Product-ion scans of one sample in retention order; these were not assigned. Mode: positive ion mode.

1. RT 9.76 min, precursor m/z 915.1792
149.020:1 167.033:1 223.049:1 240.082:1 299.048:1 355.060:2 356.057:1 357.060:1 359.017:1 361.017:1 371.090:1 415.036:1 417.032:1 418.986:1 419.994:1 420.988:1 429.083:1 431.080:1 475.004:1 476.003:1 476.998:1 489.053:1 490.054:1 491.044:1 507.085:1 565.068:1 639.094:1 915.179:100

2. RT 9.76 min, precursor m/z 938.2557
149.018:9 223.045:56 224.044:7 225.028:11 299.049:12 355.059:39 356.064:9 357.056:8 359.018:15 371.090:18 372.102:7 415.033:18 418.992:7 429.083:12 475.001:12 489.050:12 563.071:11 579.100:8 637.095:9 638.094:8 653.123:6 654.131:9 743.120:9 934.231:66 935.158:11 935.227:100 936.227:42 938.253:24

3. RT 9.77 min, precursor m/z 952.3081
225.026:5 239.078:7 299.048:10 355.060:19 356.060:7 357.060:5 359.020:10 359.042:7 371.093:6 429.081:10 430.083:5 433.069:37 434.071:13 435.067:7 467.099:30 468.099:13 469.096:8 507.092:13 508.092:4 541.119:100 542.119:46 543.117:32 544.118:10 615.139:19 616.141:12 617.140:9

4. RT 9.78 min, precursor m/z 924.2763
149.020:5 167.032:4 223.046:16 225.026:5 239.078:4 281.038:10 284.996:13 297.070:9 299.049:29 300.050:7 341.008:10 355.061:100 356.062:35 357.059:20 358.059:4 359.020:31 360.020:10 361.018:6 371.093:44 372.093:15 373.086:9 415.030:4 429.083:34 430.084:15 431.081:8 445.115:16 446.116:6

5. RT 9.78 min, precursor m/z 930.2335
223.046:13 225.028:5 281.037:8 284.996:12 286.995:6 299.050:19 300.051:12 301.049:12 341.007:6 343.005:6 355.061:53 356.061:43 357.059:50 358.058:18 359.019:19 359.057:7 360.020:13 361.018:18 371.092:19 372.094:14 373.091:20 374.090:8 429.083:14 430.083:14 431.082:19 432.081:10 447.113:8 930.233:100

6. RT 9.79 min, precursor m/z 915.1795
73.010:1 149.020:1 221.066:1 223.046:1 225.027:1 240.081:1 299.050:1 301.046:1 355.060:2 356.062:2 357.059:2 359.017:1 360.025:1 372.091:1 402.975:1 415.024:1 418.989:1 420.988:1 430.082:1 474.996:1 476.002:1 476.997:1 489.052:1 491.051:1 564.070:1 566.069:1 639.090:1 915.178:100

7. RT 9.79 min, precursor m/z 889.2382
147.040:11 149.019:18 167.032:17 207.014:9 221.066:26 225.027:23 226.027:7 239.078:53 240.079:12 241.075:8 281.037:23 284.998:20 285.997:7 299.049:57 300.051:13 341.007:30 342.009:9 355.060:100 356.061:32 357.057:11 359.020:65 360.019:19 361.019:15 415.031:10 418.990:6 429.081:63 430.084:20 431.082:15

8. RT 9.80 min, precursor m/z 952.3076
299.048:5 355.062:13 356.060:4 359.049:9 429.083:8 433.070:38 434.068:12 435.068:6 467.099:29 468.097:12 469.096:10 507.092:10 508.089:6 541.119:100 542.120:50 543.116:32 544.117:11 615.139:26 616.141:9 617.139:8

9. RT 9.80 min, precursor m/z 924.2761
149.020:4 167.032:6 223.045:16 225.025:7 281.038:9 284.997:15 297.070:8 299.050:29 300.051:7 301.047:6 341.007:9 355.060:100 356.061:35 357.059:19 358.060:4 359.019:35 360.020:9 361.017:7 371.093:42 372.093:15 373.087:10 415.031:6 429.082:32 430.083:15 431.082:8 445.115:14 446.116:6

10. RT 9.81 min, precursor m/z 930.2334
223.047:11 224.048:8 239.080:7 281.039:8 284.994:11 286.996:9 299.052:20 300.051:11 301.046:13 341.009:8 343.004:8 355.060:58 356.059:49 357.059:55 358.058:18 359.020:22 359.056:8 360.018:16 361.018:20 371.091:23 372.093:20 373.089:23 374.089:8 429.082:16 430.083:14 431.082:17 432.081:11 930.231:100

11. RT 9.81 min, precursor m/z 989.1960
167.034:2 223.048:2 239.077:2 355.058:7 356.063:4 357.059:4 359.020:2 371.099:2 415.027:2 416.030:2 417.032:2 431.081:2 474.999:2 475.998:2 476.999:3 490.054:2 491.057:2 563.071:2 564.074:2 565.073:3 581.104:2 855.199:2 929.228:15 930.233:11 931.230:10 932.232:7 933.236:2 989.198:100

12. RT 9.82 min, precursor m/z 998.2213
299.048:6 355.063:10 359.050:9 371.091:7 433.071:48 434.071:14 435.067:8 467.098:21 468.100:15 469.105:5 507.092:19 508.095:14 541.120:100 542.120:39 543.117:36 544.118:11 615.140:25 616.141:11 617.135:8 929.232:74 930.228:48 931.232:62 932.231:25 933.227:16 934.225:5 994.194:29 995.194:32 996.188:17

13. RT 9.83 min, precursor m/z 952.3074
211.000:5 237.061:6 239.078:6 285.026:5 299.051:11 300.046:6 355.061:12 357.057:6 359.022:10 359.039:9 371.093:7 429.084:9 430.083:7 433.067:33 434.072:14 435.067:7 467.098:29 468.097:10 469.099:6 507.085:12 508.089:11 541.117:100 542.118:38 543.117:29 544.125:10 615.143:19 616.151:13 617.137:7

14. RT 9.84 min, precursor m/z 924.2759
167.032:7 223.045:19 225.025:6 239.079:5 281.036:10 284.997:15 297.070:9 299.049:29 300.049:7 301.049:6 341.008:10 355.060:100 356.061:36 357.058:18 358.057:4 359.019:39 360.019:10 361.019:5 371.092:45 372.093:21 373.086:11 415.030:5 429.082:41 430.083:13 431.084:8 445.114:17 446.116:5 447.113:6

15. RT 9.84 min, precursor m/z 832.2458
147.040:5 149.020:13 167.032:10 221.065:18 225.026:14 239.078:34 240.080:9 241.078:4 281.038:14 282.040:5 284.993:9 299.049:41 300.050:11 301.049:8 341.008:5 355.060:100 356.061:29 357.059:20 358.060:5 359.019:19 360.018:9 415.031:17 416.031:5 418.992:5 429.083:15 430.085:5 503.104:9 832.239:5

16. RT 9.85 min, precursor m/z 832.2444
73.011:6 147.038:7 149.019:15 167.033:15 221.066:20 225.025:12 239.078:35 240.080:8 281.039:16 282.038:7 284.999:16 295.091:8 299.049:51 300.049:13 301.047:6 341.004:9 344.968:6 355.061:100 356.061:34 357.060:16 359.019:20 360.018:6 373.071:6 415.031:17 416.028:8 429.083:12 430.082:6 503.102:6

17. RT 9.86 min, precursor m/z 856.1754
149.020:2 167.032:3 181.048:3 223.045:4 225.025:3 239.081:4 241.074:2 283.038:3 299.047:5 301.045:5 302.046:2 355.061:12 356.064:6 357.059:11 358.060:3 359.017:4 360.017:3 361.021:4 362.015:2 373.064:4 418.985:3 447.075:3 477.002:3 490.049:3 565.069:3 595.125:2 795.207:3 856.178:100

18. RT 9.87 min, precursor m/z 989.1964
221.066:3 225.023:3 299.049:5 301.047:5 355.060:3 357.057:6 371.086:4 373.073:3 401.978:3 402.979:3 415.025:4 419.991:3 429.082:5 430.084:3 476.003:3 491.050:4 565.094:3 855.211:19 856.208:6 858.206:3 929.230:49 930.233:33 931.229:35 932.231:16 933.231:11 934.235:5 987.169:4 989.199:100

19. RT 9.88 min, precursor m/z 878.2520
149.020:15 221.066:15 225.025:23 237.062:17 239.077:26 284.996:20 299.049:45 355.059:100 356.061:35 357.057:36 359.044:18 371.092:28 372.093:13 415.030:24 416.028:18 429.085:15 467.103:15 474.997:25 489.051:15 519.098:33 520.104:27 541.119:52 542.117:22 543.115:21 563.079:35 564.078:22 593.118:13 878.251:46

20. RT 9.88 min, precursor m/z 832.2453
147.040:6 149.019:10 167.033:12 221.066:21 225.026:12 239.079:40 240.081:8 281.038:16 284.997:9 295.090:6 299.049:48 300.051:13 301.046:8 341.007:9 344.971:5 355.061:100 356.062:36 357.059:22 358.060:6 359.020:21 360.018:8 361.018:5 415.029:19 416.031:9 417.026:6 429.082:14 430.078:4 503.104:7

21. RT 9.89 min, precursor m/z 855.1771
73.011:2 149.020:2 163.036:2 181.051:3 223.046:3 225.027:3 237.062:2 239.075:4 284.997:3 299.051:6 300.049:4 301.049:4 355.062:11 356.060:6 357.055:4 359.016:2 360.023:3 361.018:3 371.052:2 371.092:3 372.092:2 373.089:3 476.000:2 520.098:2 521.094:3 795.214:2 853.172:4 855.175:100

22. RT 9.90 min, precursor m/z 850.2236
147.039:9 149.019:14 167.032:21 223.044:18 225.025:13 237.059:12 239.076:12 281.035:10 285.001:16 299.048:44 300.051:12 341.010:16 355.061:100 356.061:42 357.059:20 359.021:27 371.057:14 371.092:24 373.089:11 415.031:10 418.985:11 429.087:21 474.998:16 489.051:14 519.102:31 534.970:11 563.067:13 564.073:9

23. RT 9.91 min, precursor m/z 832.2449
149.019:9 167.032:14 221.066:16 222.067:4 225.026:11 239.078:29 240.078:9 266.984:4 281.038:15 282.038:5 284.996:13 299.049:52 300.049:11 301.046:7 341.009:7 355.060:100 356.061:31 357.059:16 359.019:20 360.021:9 415.028:15 416.028:6 429.083:14 430.083:5 503.100:7

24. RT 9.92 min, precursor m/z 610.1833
73.011:6 149.020:10 167.032:9 221.065:16 239.079:31 240.078:5 266.984:11 281.037:9 284.997:33 285.998:12 286.998:4 299.049:35 300.051:9 301.047:5 344.968:6 355.060:100 356.061:31 357.058:17 373.069:5 400.978:11 415.029:8 416.032:6 418.988:13 420.986:4

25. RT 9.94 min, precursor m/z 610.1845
73.011:11 149.020:20 167.032:13 221.066:19 222.067:4 225.026:6 239.078:35 240.081:9 266.985:13 281.037:13 284.996:41 285.998:9 286.994:6 299.049:40 300.049:11 301.048:5 303.009:5 344.967:6 355.061:100 356.061:39 357.058:22 373.072:5 400.977:9 401.980:6 415.030:9 418.990:14 419.988:6

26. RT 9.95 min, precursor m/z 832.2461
147.040:7 149.019:14 167.032:8 221.066:14 222.070:5 225.026:15 239.079:32 240.078:9 281.036:19 282.036:5 284.991:9 299.049:57 300.049:12 301.047:8 341.011:8 355.060:100 356.061:36 357.059:23 359.019:22 360.022:7 373.085:5 415.029:19 416.030:8 418.987:8 429.084:13 430.081:11 503.102:9 504.103:5

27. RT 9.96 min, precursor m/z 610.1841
73.010:10 147.040:9 149.020:16 167.032:16 221.067:21 222.066:4 225.026:6 239.078:40 240.079:9 266.985:15 267.986:4 281.038:16 284.996:38 285.997:11 286.996:6 299.049:41 300.050:12 301.048:6 303.008:5 344.968:8 355.061:100 356.061:36 357.058:20 400.978:11 415.030:9 416.030:4 418.989:14 419.992:6

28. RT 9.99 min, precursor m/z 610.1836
73.010:9 147.040:9 149.020:20 167.032:19 221.066:22 222.067:6 225.025:4 239.078:46 240.080:9 241.074:6 266.984:17 281.039:18 284.996:44 285.997:14 286.993:9 299.050:42 300.051:13 301.048:6 344.964:7 355.060:100 356.061:31 357.059:17 373.071:4 400.974:9 415.034:10 416.029:5 418.989:13 419.989:6

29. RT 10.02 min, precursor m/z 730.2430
237.062:100 238.063:22 239.060:10 311.086:5

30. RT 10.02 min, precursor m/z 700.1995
149.019:8 163.036:9 167.033:15 181.048:11 221.066:7 225.028:14 237.062:100 238.064:23 239.077:30 240.078:7 284.996:9 299.050:19 300.050:8 311.089:6 341.007:21 342.007:7 355.060:60 356.062:15 357.059:11 359.020:58 360.020:19 361.016:11 371.055:7 418.991:9 429.082:62 430.083:30 431.079:15 445.076:8

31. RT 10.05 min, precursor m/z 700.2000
149.017:10 163.036:11 167.033:11 181.049:12 221.067:14 225.024:19 237.062:64 238.063:19 239.075:22 266.984:8 284.997:21 295.095:7 299.048:21 300.052:6 341.006:31 342.010:14 355.062:68 356.061:27 357.059:10 359.020:93 360.018:23 361.021:11 371.059:11 400.979:7 429.083:100 430.085:49 431.077:24 445.079:7

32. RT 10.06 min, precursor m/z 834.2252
73.011:5 149.019:4 223.046:32 224.045:5 225.026:11 239.078:8 281.037:10 282.039:5 284.996:17 285.998:5 297.070:13 299.050:44 300.047:11 301.049:5 341.011:7 355.060:100 356.061:38 357.060:15 358.056:5 359.020:21 360.021:10 371.092:35 372.095:10 373.085:6 429.082:24 430.087:8 431.078:8 445.115:7

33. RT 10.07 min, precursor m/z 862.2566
149.020:7 223.044:14 224.048:6 225.034:6 237.063:43 239.077:7 281.037:11 284.997:16 299.049:40 300.047:18 301.046:8 341.005:13 355.060:100 356.059:34 357.059:15 359.018:32 360.021:7 361.015:6 371.093:52 372.094:16 373.072:9 429.084:23 430.088:13 445.116:18 735.210:5 737.202:6 859.193:9 862.253:14

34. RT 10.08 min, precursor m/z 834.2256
223.046:38 224.047:10 225.025:11 281.039:16 282.038:5 284.997:15 285.997:5 297.070:14 298.071:5 299.050:52 300.050:14 301.048:7 341.008:11 355.061:100 356.061:42 357.058:22 358.060:5 359.020:25 360.021:9 361.019:6 371.092:45 372.094:15 373.087:10 429.083:25 430.083:10 431.077:6 445.115:14 446.117:5

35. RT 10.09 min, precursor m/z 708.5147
439.200:15 440.199:5 495.263:91 496.267:27 551.328:100 552.331:38 553.335:6 607.391:99 608.393:40 609.396:8 663.456:79 664.459:39 665.461:9

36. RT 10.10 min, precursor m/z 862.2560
73.011:5 223.045:15 225.024:6 237.062:53 238.062:7 239.075:6 266.984:4 281.038:12 284.997:13 285.998:4 297.069:6 299.050:36 300.051:7 341.007:10 355.061:100 356.061:35 357.060:14 359.019:32 360.021:9 371.092:38 372.093:11 373.085:8 415.030:6 429.083:27 430.084:11 431.080:5 445.114:10 862.255:6

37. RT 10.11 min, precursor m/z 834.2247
223.046:34 224.046:10 225.026:13 266.984:6 281.038:17 282.038:5 284.996:15 297.069:12 299.049:51 300.051:13 301.047:6 341.009:9 355.061:100 356.062:35 357.059:22 359.019:23 360.020:8 361.017:6 371.092:39 372.094:15 373.082:7 429.082:19 430.082:8 431.082:6 445.115:7 446.115:5

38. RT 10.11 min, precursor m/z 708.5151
439.198:15 440.201:5 495.263:85 496.267:28 497.271:6 551.327:100 552.331:37 553.333:8 607.390:90 608.394:39 609.400:8 663.453:77 664.458:36 665.460:10

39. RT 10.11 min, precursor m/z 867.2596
149.019:5 223.045:15 225.025:7 237.062:60 238.063:14 239.068:7 281.036:12 284.997:17 297.069:6 299.050:36 300.049:9 301.048:7 341.008:10 355.060:100 356.061:37 357.058:25 358.058:6 359.019:32 360.019:10 361.019:7 371.092:30 372.093:14 373.087:9 429.082:24 430.084:11 431.081:8 445.114:9 446.116:6

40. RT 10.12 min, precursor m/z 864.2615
149.020:5 167.033:5 223.046:15 225.025:7 237.063:54 238.063:11 239.074:7 281.037:12 284.996:14 297.069:6 299.050:35 300.050:9 301.048:5 341.008:11 355.061:100 356.062:34 357.059:17 359.019:32 360.021:11 361.018:5 371.093:34 372.094:12 373.088:10 415.029:7 429.083:24 430.083:10 431.083:7 445.115:12

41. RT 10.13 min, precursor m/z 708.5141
439.198:14 440.201:4 495.263:92 496.265:26 497.266:4 551.327:99 552.331:36 553.333:8 607.391:100 608.396:47 609.397:7 663.455:80 664.458:36 665.461:9

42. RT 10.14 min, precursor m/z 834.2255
223.046:35 224.046:7 225.026:12 266.985:6 281.038:15 284.997:16 285.997:5 297.070:12 298.071:4 299.049:41 300.050:12 301.048:7 341.008:7 355.061:100 356.061:37 357.059:20 358.059:5 359.019:20 360.020:7 361.018:4 371.093:39 372.094:14 373.088:9 429.083:19 430.085:8 431.082:4 445.113:8 446.114:5

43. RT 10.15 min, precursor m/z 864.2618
149.019:6 167.033:6 223.046:14 225.026:7 237.062:56 238.063:12 239.073:7 266.985:5 281.037:11 284.996:15 297.070:5 299.050:34 300.050:9 341.008:10 355.061:100 356.061:34 357.058:18 359.020:31 360.021:10 361.016:6 371.093:32 372.094:13 373.085:8 415.031:6 429.083:24 430.083:9 431.081:6 445.113:10

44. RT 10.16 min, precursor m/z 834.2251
73.011:5 223.045:33 224.047:8 225.025:13 266.985:6 281.039:16 282.039:4 284.997:19 285.996:5 297.070:11 299.050:41 300.049:13 301.048:7 341.010:9 355.060:100 356.062:34 357.059:19 358.059:6 359.020:20 360.020:8 361.017:4 371.092:38 372.093:12 373.086:9 429.082:17 430.081:7 431.082:5 445.115:7

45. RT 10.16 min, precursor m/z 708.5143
439.203:12 495.261:86 496.268:30 551.328:100 552.330:33 553.347:6 607.389:77 608.397:29 609.400:6 663.454:58 664.457:28 665.458:5

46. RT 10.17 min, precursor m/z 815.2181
73.011:6 147.041:7 149.020:18 167.032:18 221.066:18 225.025:19 239.078:40 240.079:8 281.037:19 282.036:5 284.997:24 285.997:7 299.050:57 300.050:18 301.047:9 341.008:9 344.966:9 355.060:100 356.062:36 357.059:19 358.061:5 359.019:27 360.020:7 415.030:15 416.030:6 417.029:5 418.989:6 429.083:7

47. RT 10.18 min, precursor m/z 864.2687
149.020:6 167.032:5 223.046:13 225.026:7 237.062:65 238.064:14 239.065:7 266.985:5 281.038:13 284.997:16 297.070:5 299.049:34 300.050:9 341.009:10 355.061:100 356.061:35 357.059:18 359.020:33 360.020:9 361.017:6 371.093:31 372.093:11 373.086:8 415.030:6 429.083:24 430.083:11 431.081:6 445.115:11

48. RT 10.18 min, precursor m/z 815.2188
73.010:5 147.039:6 149.020:16 167.032:13 207.012:5 221.067:16 225.025:17 239.078:35 240.078:8 241.076:5 266.986:6 281.037:17 284.997:20 299.049:47 300.051:14 301.047:7 341.008:7 344.967:7 355.061:100 356.062:34 357.059:17 359.019:20 360.021:8 361.017:6 415.030:13 416.035:7 418.990:6 429.083:7

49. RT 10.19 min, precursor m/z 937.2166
299.044:5 373.064:49 374.066:13 375.066:7 447.087:24 448.091:9 449.085:4 467.097:13 469.098:5 541.120:50 542.119:25 543.118:14 544.115:6 615.137:7 869.227:100 870.229:88 871.227:70 872.231:35 873.227:17 874.230:5

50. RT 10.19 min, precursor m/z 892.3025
163.037:38 167.034:10 181.050:15 182.050:8 221.064:15 225.028:24 237.062:100 238.062:28 239.074:40 281.032:9 299.047:35 300.048:15 301.046:11 311.087:28 312.089:15 355.062:41 356.062:12 357.053:12 359.020:24 373.066:28 374.070:9 447.085:12 467.099:11 474.999:9 541.113:35 542.117:10 543.122:17 889.204:16

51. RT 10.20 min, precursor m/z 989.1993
149.017:2 223.046:2 239.075:2 240.078:1 299.049:2 355.061:4 356.064:3 357.057:3 359.025:1 373.092:1 401.976:1 415.029:2 417.029:1 419.993:2 420.983:1 429.082:1 431.084:2 475.999:2 476.989:1 490.058:2 491.047:1 506.085:1 551.026:1 563.070:1 564.084:1 565.067:1 869.218:2 989.199:100

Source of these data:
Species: Rivulariaceae (cyanobacteria)
Mass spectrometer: maXis
Method: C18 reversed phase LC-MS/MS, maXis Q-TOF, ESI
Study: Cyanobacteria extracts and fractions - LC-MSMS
